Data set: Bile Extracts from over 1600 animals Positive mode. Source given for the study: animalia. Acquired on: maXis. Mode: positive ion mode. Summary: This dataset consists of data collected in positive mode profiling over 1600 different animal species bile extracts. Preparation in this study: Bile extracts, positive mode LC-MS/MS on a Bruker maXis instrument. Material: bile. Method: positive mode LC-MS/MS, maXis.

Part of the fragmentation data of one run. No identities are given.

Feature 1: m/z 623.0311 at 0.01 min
245.936 5
289.943 8
329.956 5
331.953 12
333.952 5
351.957 10
353.955 6
373.966 5
391.976 5
393.970 24
395.967 6
413.977 15
415.973 15
455.989 25
457.989 6
475.995 26
477.991 43
478.983 5
540.007 100
541.008 11
558.018 35
623.032 85

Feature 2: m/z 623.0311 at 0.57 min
204.975 5
289.938 6
329.954 6
331.951 10
333.953 6
351.959 11
352.945 5
353.958 6
393.967 28
395.964 8
411.978 7
413.985 15
415.969 13
455.983 19
457.979 7
475.991 22
477.988 42
540.006 92
540.996 11
558.014 39
559.020 6
623.031 100

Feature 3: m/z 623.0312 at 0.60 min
269.938 8
280.091 7
287.946 7
289.947 12
290.920 7
311.950 6
329.958 6
331.952 18
351.949 9
353.943 6
354.940 7
393.970 35
413.977 13
415.967 14
455.987 26
475.997 30
477.989 42
539.873 6
540.006 100
541.006 7
558.016 38
623.031 99

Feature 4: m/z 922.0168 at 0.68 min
104.112 3
205.056 6
212.057 3
221.022 6
245.070 3
245.118 3
258.107 3
280.093 13
281.100 3
296.067 4
306.109 3
310.139 3
364.101 3
391.986 4
409.163 3
516.993 3
572.119 3
643.985 3
922.021 100

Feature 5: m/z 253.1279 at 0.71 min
99.088 6
114.072 5
117.077 7
132.075 6
136.063 9
137.040 12
140.068 22
167.103 11
167.121 18
182.091 6
188.094 6
190.069 5
194.111 6
195.114 100
196.108 11
208.098 6
209.125 8
230.079 6
253.132 6

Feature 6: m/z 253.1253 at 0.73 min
97.029 6
98.061 5
99.062 7
119.037 6
125.068 19
136.063 11
137.048 11
139.044 5
140.063 9
140.084 36
159.086 5
159.105 7
164.124 5
166.090 6
166.137 5
167.084 11
167.120 13
174.046 5
192.028 5
195.112 100
196.110 12
207.118 10

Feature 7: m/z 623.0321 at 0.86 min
289.947 8
290.922 4
291.935 5
329.955 4
331.955 13
351.957 9
353.956 6
373.959 4
393.970 25
395.956 5
411.983 4
413.977 18
415.973 16
455.986 21
457.983 7
475.995 23
477.989 40
478.984 6
540.006 100
541.010 11
558.016 32
623.032 85

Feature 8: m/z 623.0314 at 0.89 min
269.936 5
287.948 5
289.946 8
291.938 5
331.955 12
333.947 5
351.960 11
353.955 8
373.966 5
393.968 28
395.967 6
413.975 18
415.970 14
455.989 24
457.982 9
475.996 22
477.991 41
478.982 5
540.005 100
541.008 12
558.017 32
623.032 91

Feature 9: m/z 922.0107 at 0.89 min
133.098 4
146.098 2
196.082 2
211.058 3
258.107 2
379.112 2
416.147 2
517.228 2
789.965 5
922.011 100

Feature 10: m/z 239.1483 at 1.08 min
98.097 5
120.043 100
121.050 9
125.013 8
137.037 8
137.060 38
138.063 8
140.050 5
144.046 5
146.026 6
162.057 38
163.053 9
163.097 5
175.062 8
180.068 6
194.168 5
209.119 5

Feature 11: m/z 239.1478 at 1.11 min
99.951 5
105.031 12
109.059 5
120.043 100
121.029 14
121.047 26
122.030 7
122.047 4
125.015 8
137.059 39
140.071 8
153.067 4
161.067 10
162.057 37
163.054 6
164.061 4
179.087 4
194.087 5
226.114 5

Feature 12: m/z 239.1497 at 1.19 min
110.061 8
120.046 100
121.046 18
122.010 6
122.037 12
125.016 8
127.012 5
134.091 5
137.013 5
137.058 55
138.057 5
140.076 4
161.070 11
162.054 30
163.059 5
164.065 5
192.119 8

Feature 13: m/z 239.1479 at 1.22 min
96.043 6
103.049 9
105.072 5
120.004 6
120.044 100
121.011 6
121.047 12
122.017 5
124.989 7
128.056 5
134.091 4
135.090 4
137.062 18
144.044 6
155.086 4
161.041 5
161.070 13
162.055 39
163.061 7

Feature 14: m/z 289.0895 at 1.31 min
132.100 10
138.048 8
138.068 25
139.054 9
152.990 8
153.030 13
159.070 8
161.052 7
169.069 8
171.075 7
184.099 8
186.117 9
189.065 9
199.110 17
202.111 7
227.116 20
229.099 7
231.083 43
232.080 8
245.125 31
273.124 100
289.092 86

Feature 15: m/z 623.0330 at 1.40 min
125.991 5
247.931 5
269.937 6
287.950 5
289.943 7
331.954 15
332.935 4
351.963 12
352.944 4
353.952 6
393.970 23
413.976 16
415.974 17
455.990 17
457.980 7
475.992 22
477.990 40
478.982 6
540.005 100
541.008 14
558.017 32
623.032 97

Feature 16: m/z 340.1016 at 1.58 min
128.048 11
134.054 4
146.060 100
147.062 9
159.114 7
161.071 5
162.055 20
201.066 4
201.102 24
202.097 7
255.076 4
279.079 16
280.075 5
297.085 14
310.143 6

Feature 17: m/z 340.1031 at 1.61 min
105.037 7
128.046 10
146.059 100
147.059 9
159.112 6
162.056 11
201.103 19
202.107 5
205.099 4
206.050 5
279.067 13
297.079 8
310.144 6

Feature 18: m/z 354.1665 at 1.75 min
105.033 97
106.041 10
128.052 6
129.102 66
132.100 100
133.111 6
136.073 5
146.059 95
147.086 5
149.018 11
157.096 11
162.054 5
166.073 9
175.104 20
180.046 7
180.064 12
186.071 4
197.091 6
201.100 4
205.096 4
210.135 4
243.105 6

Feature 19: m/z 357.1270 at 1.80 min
105.033 53
106.038 6
128.046 14
132.101 5
146.059 100
147.062 13
180.066 7

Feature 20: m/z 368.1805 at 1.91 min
129.102 31
132.102 100
133.104 12
175.110 13
194.079 14
195.090 5
311.204 5

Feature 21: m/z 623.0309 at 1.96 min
125.991 5
269.937 5
287.948 5
289.943 8
291.934 4
331.951 11
351.958 8
353.953 6
373.967 5
393.969 20
395.968 5
413.975 17
415.971 14
455.985 23
457.984 7
475.993 25
477.987 40
478.984 6
540.005 100
541.008 12
558.018 37
623.031 93

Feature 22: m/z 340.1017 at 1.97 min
128.049 13
146.060 100
147.062 10
162.057 7
279.071 8
297.085 5

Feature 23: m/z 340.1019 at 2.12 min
128.049 15
146.059 100
147.063 10
162.053 15
279.075 11
297.085 10

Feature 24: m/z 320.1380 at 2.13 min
146.025 4
158.066 4
171.078 4
210.091 4
211.088 7
217.109 4
224.066 4
232.810 4
244.118 4
261.131 100
274.155 7
283.112 5

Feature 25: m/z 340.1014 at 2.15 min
128.049 13
146.059 100
147.069 13
162.053 12
279.072 7
297.086 7

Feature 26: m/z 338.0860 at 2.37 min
136.079 6
144.041 6
146.056 8
162.055 100
163.036 5
163.057 5
164.073 6
201.100 11
210.055 5
241.063 5
245.091 4
257.078 5
279.064 19
297.083 9

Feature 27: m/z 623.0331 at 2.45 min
125.990 5
269.936 6
287.951 5
289.949 8
291.935 4
329.952 5
331.952 11
349.961 5
351.958 11
393.968 22
413.973 14
415.970 14
455.986 20
457.987 8
475.991 19
477.990 44
478.979 6
540.005 98
541.006 14
558.017 34
559.016 4
623.031 100

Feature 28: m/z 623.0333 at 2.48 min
269.935 6
287.946 5
289.942 10
291.942 5
292.922 4
331.954 15
351.962 9
353.957 5
393.970 28
395.964 5
413.977 14
415.974 15
455.987 22
457.983 7
475.995 24
477.989 35
478.989 6
540.006 100
541.007 12
557.942 4
558.014 29
623.033 96

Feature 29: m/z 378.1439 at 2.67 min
261.129 9
319.135 100
320.141 15
378.144 24

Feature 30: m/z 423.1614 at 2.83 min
305.157 9
363.161 65
364.164 12
421.166 100

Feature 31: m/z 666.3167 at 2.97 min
103.040 100
119.073 11
133.086 82
136.077 9
147.064 22
163.093 8
175.099 26
177.086 10
177.111 35
191.090 19
219.118 9
221.139 17
230.113 12
235.120 25
251.145 10
269.148 9
274.096 9
279.143 9
421.235 11
473.267 34
495.236 23
666.318 12

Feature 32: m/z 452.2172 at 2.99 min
104.107 4
136.074 5
167.079 4
184.077 11
304.140 5
393.208 100
394.208 20
395.217 5
452.215 71

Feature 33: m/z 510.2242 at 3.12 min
120.079 5
175.118 6
255.144 5
340.266 9
393.202 19
451.213 100
452.145 4
452.212 27
453.216 7
510.224 71

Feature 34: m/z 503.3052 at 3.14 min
103.038 77
112.079 6
114.064 8
120.079 13
121.086 6
131.068 5
133.084 100
137.045 6
147.068 7
175.099 12
177.112 28
187.038 6
187.107 6
191.093 6
197.138 5
221.095 7
227.108 7
241.107 6
244.099 7
258.126 7
271.185 5
364.229 6

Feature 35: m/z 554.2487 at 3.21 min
437.235 15
495.242 100
496.242 23
497.248 4
554.250 75

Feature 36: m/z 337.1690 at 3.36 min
103.041 27
133.089 14
136.075 20
164.070 100
165.074 12
177.106 18
181.036 13
182.079 27
188.080 19
196.095 10
204.127 11
216.971 16
233.071 11
251.081 49
277.097 39
278.141 11
296.156 16
297.089 24
303.115 12
321.120 11
322.138 77
337.170 66

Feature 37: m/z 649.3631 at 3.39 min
103.039 100
103.077 11
120.080 8
131.069 8
133.063 16
133.085 57
134.087 6
147.067 13
164.103 5
175.099 12
177.118 20
191.091 9
207.126 8
231.133 5
235.123 7
243.078 5
257.126 7
297.193 6
385.194 5
503.169 8
573.260 6
622.029 9

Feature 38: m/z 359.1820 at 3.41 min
133.086 17
136.080 4
174.074 5
177.113 8
181.038 5
183.078 7
196.087 6
207.055 11
218.101 9
233.071 9
240.113 8
251.082 30
255.108 4
262.123 6
263.083 4
271.133 4
277.095 26
284.133 5
321.122 10
337.167 19
337.672 6
359.182 100

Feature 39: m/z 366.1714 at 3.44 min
103.038 46
133.086 33
146.041 43
159.047 39
168.054 58
177.055 16
181.062 100
183.075 15
190.067 15
195.053 17
203.075 99
205.089 26
207.057 20
218.101 16
225.090 53
227.103 21
233.068 19
247.102 21
249.116 19
251.080 25
277.094 28
366.170 24

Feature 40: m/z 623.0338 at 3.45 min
287.943 6
289.945 8
291.937 5
329.957 4
331.955 12
333.950 5
351.959 9
353.954 5
373.966 6
393.972 26
395.964 6
413.976 18
415.969 13
455.991 22
457.982 7
475.993 25
477.989 44
478.987 6
540.007 100
541.010 15
558.018 37
623.031 97

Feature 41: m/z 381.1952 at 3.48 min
103.039 66
107.049 37
133.084 75
175.119 56
177.114 100
184.094 37
189.039 39
203.068 39
207.054 75
218.093 70
240.118 83
245.073 37
251.076 83
262.122 61
277.091 44
303.116 52
315.154 39
321.125 51
325.102 44
331.216 86
359.186 74
365.143 45

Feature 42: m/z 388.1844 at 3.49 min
103.038 22
133.087 42
146.040 17
159.049 33
168.056 38
177.111 14
181.063 100
195.054 10
203.074 79
205.091 14
207.055 13
218.098 11
225.088 55
227.107 11
233.071 13
247.101 25
251.080 25
269.116 13
271.125 10
277.097 22
291.078 11
388.188 17

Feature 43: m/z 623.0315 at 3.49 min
287.948 5
289.946 6
290.930 5
291.938 5
329.958 4
331.955 15
333.950 4
351.957 8
353.956 7
373.969 5
393.966 22
395.963 5
413.974 14
415.970 13
455.987 19
457.978 6
475.995 22
477.990 39
540.006 95
541.006 14
558.017 34
623.031 100

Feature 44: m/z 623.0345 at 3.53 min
247.933 5
269.937 6
274.935 5
289.942 8
291.942 5
331.953 11
333.946 5
351.957 10
393.971 19
395.965 5
413.975 16
415.970 15
455.989 20
457.989 6
475.994 23
477.988 39
478.989 4
540.005 100
541.011 12
558.015 28
559.015 5
623.035 100

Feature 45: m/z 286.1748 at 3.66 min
114.065 22
115.070 11
133.101 6
141.069 8
157.070 7
170.054 10
182.106 7
187.062 6
192.140 7
193.107 10
199.150 7
201.064 6
206.161 7
210.055 6
213.056 100
226.155 7
228.120 7
236.986 7
252.165 7
270.173 11
270.968 6
284.045 7

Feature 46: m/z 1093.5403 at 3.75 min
337.250 12
460.244 7
462.265 100
463.272 22
464.280 31
465.282 8
478.262 15
479.264 7
480.276 54
481.280 17
482.288 8
496.274 13
497.274 5
498.284 35
499.292 8
500.276 4
500.305 5
514.283 8
516.301 15
517.298 5

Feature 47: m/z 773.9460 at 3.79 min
337.251 15
462.265 100
463.268 30
464.266 9
480.276 43
481.280 13
498.286 29
499.290 9
516.297 11

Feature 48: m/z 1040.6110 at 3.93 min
337.248 6
462.265 83
463.267 33
464.269 10
465.269 7
480.276 83
481.281 27
482.278 12
498.288 100
499.288 29
500.282 14
501.292 5
516.296 72
517.304 25
518.295 8
533.328 15
538.280 68
539.282 17
1031.599 88
1032.602 48
1033.596 22
1034.601 8

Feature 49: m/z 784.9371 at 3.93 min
319.240 5
337.249 16
338.248 6
395.257 4
413.269 8
462.265 100
463.265 28
464.266 6
480.273 31
481.287 10
482.278 5
484.244 6
498.286 24
499.293 10
502.256 8
516.303 9
520.268 20
521.277 6
538.279 95
539.287 28
540.281 10

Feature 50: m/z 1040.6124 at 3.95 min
337.250 7
462.265 88
463.273 23
464.271 12
465.265 6
480.277 79
481.281 29
482.277 12
498.288 100
499.293 33
500.288 12
501.290 7
516.299 72
517.301 24
518.302 6
533.321 14
538.280 73
539.282 21
1031.589 82
1032.599 53
1033.604 22
1034.601 8

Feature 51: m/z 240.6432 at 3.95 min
108.012 21
109.099 9
126.022 100
128.061 8
143.086 11
145.099 24
147.114 8
157.098 16
159.116 17
161.134 11
171.120 12
183.118 10
185.127 16
187.144 8
195.113 12
197.126 9
199.149 22
201.167 13
211.144 19
213.162 16
227.177 9
237.166 16

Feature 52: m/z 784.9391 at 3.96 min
337.250 20
338.258 5
413.264 11
462.265 96
463.267 33
464.267 7
480.276 33
481.280 13
482.277 5
484.252 4
498.285 28
499.290 8
502.260 7
516.295 8
517.308 6
520.270 21
521.269 5
538.280 100
539.285 25
540.283 8

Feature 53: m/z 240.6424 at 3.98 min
105.069 9
108.009 17
126.022 100
128.018 6
143.084 12
145.099 11
147.114 8
157.099 9
159.117 13
169.100 11
171.116 6
183.113 12
185.132 12
195.117 8
197.129 7
199.150 17
209.129 9
211.148 10
213.159 14
227.141 6
227.178 6
237.165 12

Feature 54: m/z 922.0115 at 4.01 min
208.062 1
209.136 1
337.248 6
338.251 3
354.275 3
372.259 2
372.292 3
373.283 2
462.163 1
462.267 26
463.271 6
464.212 2
464.275 2
480.273 7
481.267 2
498.295 6
499.279 2
499.309 2
538.286 1
677.972 2
789.989 4
922.016 100

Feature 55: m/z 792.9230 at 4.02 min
259.146 8
337.250 24
338.253 5
462.266 100
463.272 22
464.264 8
480.278 30
481.288 12
498.285 15
499.293 6
500.215 10
516.294 5
538.284 10
554.244 7

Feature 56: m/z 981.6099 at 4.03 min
319.242 7
337.251 30
338.251 8
412.283 55
413.288 14
430.294 32
431.298 11
448.298 5
462.266 100
463.269 30
464.268 8
466.316 9
480.277 31
481.282 10
498.285 10
499.292 8

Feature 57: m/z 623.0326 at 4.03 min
289.943 6
290.927 5
291.942 4
331.953 11
333.948 4
351.960 8
353.954 4
393.970 20
395.967 5
413.974 14
415.971 13
455.988 20
457.983 6
475.992 22
477.989 38
478.988 4
540.005 100
541.009 13
558.016 30
559.016 5
623.032 97

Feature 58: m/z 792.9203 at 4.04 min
319.241 5
337.254 25
338.256 5
462.181 7
462.266 100
463.272 32
464.266 9
480.274 32
481.283 12
498.287 22
499.291 6
500.215 11
501.217 5
516.293 7
518.221 5
520.270 4
538.271 10
554.245 6

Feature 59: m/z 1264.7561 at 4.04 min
412.271 9
430.297 12
462.271 76
463.275 14
466.310 22
480.280 74
481.278 22
482.282 14
498.289 100
499.222 12
499.294 36
516.298 76
517.301 29
981.524 11
981.589 15
982.586 10
1031.491 14
1031.597 92
1032.485 13
1032.591 51
1033.582 28
1034.631 11

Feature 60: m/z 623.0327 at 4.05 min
125.990 5
269.937 5
289.944 7
290.921 4
291.940 5
331.953 13
333.950 4
351.959 8
353.955 6
393.970 22
413.976 16
415.973 17
455.987 21
457.982 7
475.994 22
477.991 34
478.985 5
540.006 100
541.008 10
558.017 33
559.021 5
623.031 90

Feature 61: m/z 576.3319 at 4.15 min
126.021 13
199.145 5
208.067 21
209.129 11
211.151 7
213.164 11
225.166 7
227.143 22
227.180 12
241.197 4
319.236 14
320.245 5
337.250 44
338.252 10
462.265 100
463.269 32
464.259 6
480.284 8

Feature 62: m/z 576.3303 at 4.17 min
120.085 5
126.023 14
147.116 5
159.120 12
184.075 8
201.161 5
208.064 15
209.133 15
213.163 10
227.144 20
227.178 12
228.141 8
243.171 8
248.100 6
319.238 32
320.235 5
337.251 65
338.258 18
462.270 100
463.270 30
464.255 8
480.280 12

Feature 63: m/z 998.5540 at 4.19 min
337.251 18
338.254 4
462.266 100
463.269 26
464.265 8
480.276 36
481.280 10
498.288 18
499.291 4
516.299 6
